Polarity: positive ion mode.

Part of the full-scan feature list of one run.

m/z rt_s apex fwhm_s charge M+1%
335.256 640 1.2e2 4 - -
476.275 645 3.8e2 12 1 29
518.319 648 8.4e2 12 1 30
520.267 654 7.6e1 7 1 32
277.214 663 4.6e2 12 1 24
334.248 671 1.2e2 11 1 20
333.241 672 4.7e2 13 - -
505.253 672 1.2e2 12 1 30
487.243 672 1.1e2 9 - -
522.337 674 1.5e2 3 - -
337.275 678 7.6e1 10 - -
520.331 680 1.9e3 13 1 29
522.299 681 3.0e2 3 - -
497.315 681 7.5e1 4 - -
579.279 682 2.0e2 14 - -
635.201 682 7.1e1 12 1 20
488.246 685 6.6e1 5 - -
497.305 686 9.4e1 8 - -
522.292 686 3.2e2 5 - -
480.302 688 7.2e1 4 - -
333.242 692 2.0e2 13 - -
478.287 693 1.3e3 13 1 27
487.243 693 3.2e2 13 1 31
469.233 693 1.7e2 13 1 30
992.602 693 6.6e1 5 1 65
335.258 693 2.9e2 14 1 27
546.358 693 1.2e2 10 - -
537.299 694 2.3e2 14 1 39
579.277 694 9.9e1 6 - -
507.272 694 6.8e1 6 - -
560.377 695 1.4e2 12 1 37
520.330 696 2.4e3 13 1 31
579.282 698 1.3e2 9 1 34
337.277 700 1.1e2 4 - -
353.266 700 5.0e2 13 1 29
261.222 700 1.3e2 13 - -
532.346 701 1.2e2 13 - -
279.232 706 1.7e2 13 - -
522.278 710 1.6e2 10 - -
496.337 716 1.1e2 10 - -
335.267 720 2.0e2 7 - -
410.351 721 7.1e1 4 - -
445.313 723 7.6e1 12 - -
357.261 724 1.2e2 12 1 23
410.346 724 9.0e1 8 - -
396.332 725 7.9e1 12 1 24
484.385 726 9.1e1 13 - -
440.358 727 1.1e2 12 - -
424.360 727 1.0e2 12 - -
379.304 728 8.4e1 13 - -
423.328 728 6.7e1 5 - -
401.288 728 1.4e2 12 - -
380.332 728 1.3e2 8 - -
366.322 728 8.1e1 14 1 25
498.345 731 7.5e1 4 - -
454.292 732 3.5e2 12 1 30
579.292 733 7.6e1 7 1 39
277.186 734 6.7e1 10 - -
496.333 734 1.1e3 12 1 27
523.352 736 1.0e2 8 - -
522.350 739 3.2e2 12 1 32
523.352 752 1.3e2 13 - -
522.351 753 4.2e2 12 - -
337.274 779 2.2e2 13 - -
659.360 784 7.5e1 8 1 35
531.401 784 1.8e2 14 1 42
711.455 784 1.2e2 4 - -
465.218 784 1.1e2 13 1 48
873.512 784 1.1e2 10 1 54
895.494 784 8.6e1 11 1 40
549.414 785 9.8e1 10 1 47
711.464 785 1.1e2 14 1 57
549.408 785 1.1e2 6 1 42
890.536 785 8.3e1 4 - -
337.273 798 1.6e2 13 1 25
417.240 799 7.1e1 6 - -
337.274 808 1.0e2 13 - -
311.254 817 7.4e2 18 1 25
505.251 818 1.3e2 15 - -
483.269 818 1.2e2 12 1 27
270.094 818 8.0e1 12 - -
465.258 818 3.1e2 17 1 23
539.187 818 1.6e2 18 1 33
965.530 818 1.1e2 12 1 53
447.249 819 2.3e2 17 1 30
302.980 819 9.6e1 18 - -
336.326 826 1.1e2 10 - -
524.369 829 6.9e1 6 1 44
524.365 831 6.6e1 5 - -
139.989 842 9.8e1 78 - -
335.151 850 2.8e2 8 1 24
352.320 850 2.3e2 7 1 25
280.235 850 1.4e2 8 - -
279.228 851 6.0e2 6 - -
713.468 854 6.8e1 7 - -
497.306 855 1.9e2 8 1 33
739.424 855 1.4e2 3 - -
757.527 855 1.2e2 6 1 39
335.257 855 1.4e2 7 1 36
384.695 855 1.1e2 10 - -
693.445 855 9.2e1 6 1 51
385.191 856 1.2e2 8 - -
311.261 856 6.8e1 4 - -
531.398 856 9.6e2 8 1 35
733.443 856 6.9e2 8 1 40
711.461 856 5.7e2 8 1 43
756.521 856 2.5e2 6 - -
742.502 856 1.3e2 8 1 51
739.922 856 1.3e2 6 2 83
813.389 856 8.8e1 7 1 46
271.089 856 8.6e1 4 - -
693.453 856 8.1e1 7 - -
713.479 856 7.3e1 5 - -
549.410 857 4.2e2 9 1 40
728.488 857 2.5e2 7 - -
271.189 857 8.9e1 7 - -
384.191 857 2.0e2 10 - -
337.274 858 7.1e1 9 - -
616.405 859 9.6e1 6 - -
633.407 859 1.5e2 6 1 43
599.406 859 1.1e2 6 - -
617.413 859 1.1e2 7 1 44
600.413 859 1.1e2 6 - -
600.409 860 1.1e2 7 - -
448.249 861 9.2e1 8 - -
539.184 870 1.5e2 5 - -
270.097 875 1.2e2 16 2 32
505.250 877 1.8e2 29 - -
541.190 877 1.1e2 28 - -
311.258 878 2.2e2 25 - -
465.257 879 6.4e2 28 1 26
447.247 879 6.1e2 28 1 28
539.189 879 1.8e2 25 1 39
256.264 879 2.7e2 6 1 19
483.267 879 6.6e1 15 - -
965.536 881 7.0e1 14 - -
184.987 881 6.6e1 23 - -
637.300 881 6.3e2 5 1 38
654.328 881 1.3e2 5 - -
659.288 881 8.3e1 5 - -
737.369 881 7.4e1 4 1 69
682.357 882 1.1e2 4 1 45
737.358 882 8.2e1 5 - -
731.431 883 1.1e2 8 1 42
529.384 884 9.0e1 6 1 45
270.094 885 1.1e2 6 - -
184.985 887 8.1e1 5 - -
313.273 889 2.0e2 23 - -
184.986 893 8.4e1 8 - -
282.277 894 4.2e2 6 - -
283.284 895 9.0e1 7 - -
541.199 895 8.6e1 11 - -
507.268 900 9.3e1 14 - -
337.167 902 2.6e2 5 1 23
354.334 902 1.5e2 6 - -
243.885 902 9.3e1 36 - -
336.327 902 9.0e1 7 - -
313.273 903 2.0e2 14 - -
336.321 903 8.6e1 4 - -
282.276 905 8.6e1 2 - -
541.207 905 7.7e1 4 - -
184.986 906 1.3e2 19 - -
143.961 906 1.2e2 41 - -
735.461 907 7.6e1 8 - -
141.981 908 1.1e2 14 - -
541.199 908 8.9e1 12 - -
313.273 909 2.2e2 12 - -
308.294 909 9.5e1 5 - -
112.518 910 9.2e1 46 - -
141.979 910 1.2e2 4 - -
113.016 911 9.4e1 48 - -
100.508 912 2.3e2 47 - -
115.966 912 6.7e1 30 - -
507.266 913 1.3e2 12 - -
112.015 913 4.4e2 54 - -
182.964 914 6.7e1 5 - -
111.015 916 8.2e2 61 - -
139.988 916 2.2e2 51 - -
140.995 916 8.0e1 27 - -
111.521 917 1.6e2 49 - -
184.983 918 1.1e2 3 - -
591.256 918 8.2e1 4 - -
589.243 919 9.0e1 6 - -
184.986 920 1.1e2 11 - -
141.986 920 8.5e1 7 - -
592.257 921 1.4e2 5 - -
593.267 921 2.0e3 5 1 39
243.883 926 7.7e1 9 - -
334.308 926 9.4e1 5 - -
143.961 929 9.3e1 12 - -
593.269 937 1.1e2 5 1 47
143.961 942 7.9e1 23 - -
384.349 943 1.1e2 6 - -
338.340 943 3.3e2 9 1 31
406.326 943 2.2e2 4 1 24
141.984 944 6.6e1 5 - -
139.991 948 9.7e1 7 - -
592.576 949 6.7e1 20 - -
395.219 950 2.6e2 5 1 23
354.195 950 7.7e1 5 - -
